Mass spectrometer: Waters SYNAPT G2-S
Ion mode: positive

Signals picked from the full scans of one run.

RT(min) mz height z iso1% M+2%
7.40 180.1016 6.5e2 - - -
7.40 662.2975 6.4e2 - - -
7.40 264.1955 5.6e2 - - -
7.40 211.1805 5.0e2 - - -
7.40 666.3310 4.9e2 - - -
7.40 327.0772 3.9e2 - - -
7.46 187.1440 8.0e2 - - -
7.46 218.1867 5.9e2 - - -
7.46 561.3744 5.3e2 - - -
7.46 640.5823 4.8e2 - - -
7.46 311.2936 4.0e2 - - -
7.54 104.1068 1.2e3 - - -
7.54 327.3808 5.3e2 - - -
7.54 379.2289 5.2e2 - - -
7.54 178.1222 4.4e2 - - -
7.54 522.5948 4.3e2 - - -
7.60 396.2032 1.2e3 - - -
7.60 122.9798 9.0e2 - - -
7.60 128.1181 6.9e2 - - -
7.60 103.9557 4.6e2 - - -
7.60 428.3747 3.5e2 - - -
7.68 175.1446 5.0e2 - - -
7.73 844.6752 4.9e2 - - -
7.73 701.3968 3.9e2 - - -
7.73 830.6705 3.0e2 - - -
7.79 245.2322 5.6e2 - - -
7.79 250.1787 5.0e2 - - -
7.79 423.2198 4.9e2 - - -
7.79 162.0081 4.7e2 - - -
7.79 269.2649 4.2e2 - - -
7.79 133.0638 3.9e2 - - -
7.87 836.2238 1.1e3 - - -
7.87 144.9273 1.0e3 - - -
7.87 368.8602 5.7e2 - - -
7.87 276.1898 5.6e2 - - -
7.87 217.1921 4.3e2 - - -
7.87 526.4300 2.3e2 - - -
7.93 102.0913 1.1e3 - - -
7.93 385.2795 9.4e2 - - -
7.93 252.6389 7.6e2 - - -
7.93 310.1947 7.2e2 - - -
7.93 162.8994 6.3e2 - - -
7.93 347.1839 5.6e2 - - -
7.93 262.9788 5.5e2 - - -
7.93 541.2623 4.6e2 - - -
7.93 407.2026 4.3e2 - - -
7.93 272.1593 4.3e2 - - -
7.93 537.1632 3.4e2 - - -
8.01 136.9400 6.1e2 - - -
8.01 432.2775 4.3e2 - - -
8.01 627.1985 3.0e2 - - -
8.07 376.9301 1.0e3 - - -
8.07 781.1424 5.8e2 - - -
8.07 247.1640 4.6e2 - - -
8.07 459.2748 3.6e2 - - -
8.15 278.9524 8.3e2 - - -
8.15 294.9281 8.0e2 - - -
8.15 360.9591 7.2e2 - - -
8.15 352.8866 4.6e2 - - -
8.15 284.1513 4.3e2 - - -
8.15 172.1326 4.3e2 - - -
8.15 437.2368 4.0e2 - - -
8.15 388.2510 3.0e2 - - -
8.15 318.2796 2.7e2 - - -
8.21 125.0257 5.9e2 - - -
8.21 320.2926 5.5e2 - - -
8.21 101.0082 5.0e2 - - -
8.21 243.1671 5.0e2 - - -
8.21 257.2322 4.2e2 - - -
8.21 400.8903 3.3e2 - - -
8.27 227.2226 7.4e2 - - -
8.27 392.9050 6.9e2 - - -
8.27 369.1757 5.9e2 - - -
8.27 489.3166 5.4e2 - - -
8.27 126.0219 5.3e2 - - -
8.27 212.8508 3.7e2 - - -
8.35 179.1281 1.2e3 - - -
8.35 797.3993 6.3e2 - - -
8.35 310.2211 4.1e2 - - -
8.35 135.0441 3.6e2 - - -
8.41 121.0398 1.2e3 - - -
8.41 195.1137 1.1e3 - - -
8.41 228.1695 9.0e2 - - -
8.41 206.1407 7.6e2 - - -
8.41 801.6218 6.6e2 - - -
8.41 796.9068 5.7e2 2 115 -
8.41 231.0839 5.7e2 - - -
8.41 250.1814 5.6e2 - - -
8.41 274.1698 3.7e2 - - -
8.49 590.8128 7.5e2 - - -
8.49 184.1808 6.4e2 - - -
8.49 154.0868 6.1e2 - - -
8.49 429.2492 5.8e2 - - -
8.49 152.0693 5.2e2 - - -
8.49 270.1800 4.6e2 - - -
8.49 525.2817 4.5e2 - - -
8.55 430.0870 1.4e3 - - -
8.55 455.2811 1.2e3 - - -
8.55 457.2676 1.2e3 - - -
8.55 550.3273 1.0e3 2 64 -
8.55 258.1322 9.5e2 - - -
8.55 399.2484 9.3e2 - - -
8.55 283.0483 8.8e2 - - -
8.55 416.0355 8.6e2 - - -
8.55 125.0708 8.4e2 - - -
8.55 384.2212 8.3e2 - - -
8.55 353.2413 7.9e2 - - -
8.55 788.6068 6.7e2 - - -
8.55 591.8122 6.5e2 - - -
8.55 428.2522 5.6e2 - - -
8.55 543.1284 5.6e2 - - -
8.55 357.1987 4.9e2 - - -
8.55 264.1961 4.5e2 - - -
8.63 828.2934 1.3e3 - - -
8.63 252.1232 1.2e3 - - -
8.63 803.6495 1.0e3 1 62 -
8.63 550.3342 1.0e3 2 66 -
8.63 431.0845 9.3e2 - - -
8.63 151.6256 9.2e2 - - -
8.63 608.3844 9.0e2 - - -
8.63 380.2932 7.3e2 - - -
8.63 214.6469 7.1e2 - - -
8.63 227.2005 7.0e2 - - -
8.63 259.2811 6.8e2 - - -
8.63 731.1359 6.8e2 - - -
8.63 311.2027 6.7e2 - - -
8.63 415.2520 6.7e2 - - -
8.63 786.5949 6.1e2 - - -
8.63 353.2115 5.3e2 - - -
8.63 197.1282 5.3e2 - - -
8.63 710.2037 4.8e2 - - -
8.69 457.2710 9.1e2 - - -
8.69 340.2222 8.8e2 - - -
8.69 127.0728 8.6e2 - - -
8.69 320.2172 7.9e2 - - -
8.69 445.2624 7.8e2 - - -
8.69 813.6284 7.6e2 - - -
8.69 179.1173 7.4e2 - - -
8.69 838.2298 6.9e2 - - -
8.69 210.1121 6.6e2 - - -
8.69 251.1476 6.2e2 - - -
8.69 775.6137 5.8e2 - - -
8.69 265.1761 4.6e2 - - -
8.75 280.1852 1.4e3 - - -
8.75 701.4041 1.3e3 - - -
8.75 206.1172 1.0e3 - - -
8.75 290.1744 8.9e2 - - -
8.75 552.2765 7.7e2 - - -
8.75 410.2836 6.6e2 - - -
8.75 266.1583 6.5e2 - - -
8.75 600.4645 6.5e2 - - -
8.75 790.6381 5.7e2 - - -
8.75 564.3552 5.6e2 - - -
8.75 305.1834 5.3e2 - - -
8.75 787.5909 4.9e2 - - -
8.83 307.2012 1.0e3 - - -
8.83 512.4130 8.8e2 - - -
8.83 427.7522 8.3e2 - - -
8.83 238.1798 7.1e2 - - -
8.83 520.3302 7.0e2 - - -
8.83 210.1855 6.8e2 - - -
8.83 242.1854 6.4e2 - - -
8.83 283.1770 6.1e2 - - -
8.83 228.1018 5.6e2 - - -
8.83 489.2862 5.2e2 - - -
8.83 282.2066 3.8e2 - - -
8.89 195.1219 1.2e3 - - -
8.89 298.1515 9.1e2 - - -
8.89 180.1017 8.7e2 - - -
8.89 284.1366 8.3e2 - - -
8.89 572.3407 7.2e2 - - -
8.89 269.1488 6.9e2 - - -
8.89 223.0625 6.8e2 - - -
8.89 258.1348 6.2e2 - - -
8.89 146.0810 5.6e2 - - -
8.89 195.0976 5.5e2 - - -
8.89 257.1876 5.2e2 - - -
8.89 477.2994 4.6e2 - - -
8.89 254.1394 4.3e2 - - -
8.89 399.3576 4.1e2 - - -
8.97 829.6634 1.1e3 1 63 77
8.97 177.1118 1.1e3 - - -
8.97 195.1572 9.8e2 - - -
8.97 839.6183 9.2e2 - - -
8.97 138.0912 9.0e2 - - -
8.97 613.1600 8.6e2 - - -
8.97 164.0806 8.5e2 - - -
8.97 495.2617 8.1e2 - - -
8.97 750.5170 8.0e2 - - -
8.97 413.2638 7.8e2 - - -
8.97 813.6164 7.5e2 - - -
8.97 828.3066 7.5e2 - - -
8.97 759.5627 7.4e2 - - -
8.97 170.1370 7.3e2 - - -
8.97 242.2837 6.7e2 - - -
8.97 221.1381 6.3e2 - - -
8.97 829.2982 6.2e2 - - -
8.97 831.6914 5.9e2 - - -
8.97 814.6339 5.5e2 - - -
8.97 837.6041 5.4e2 - - -
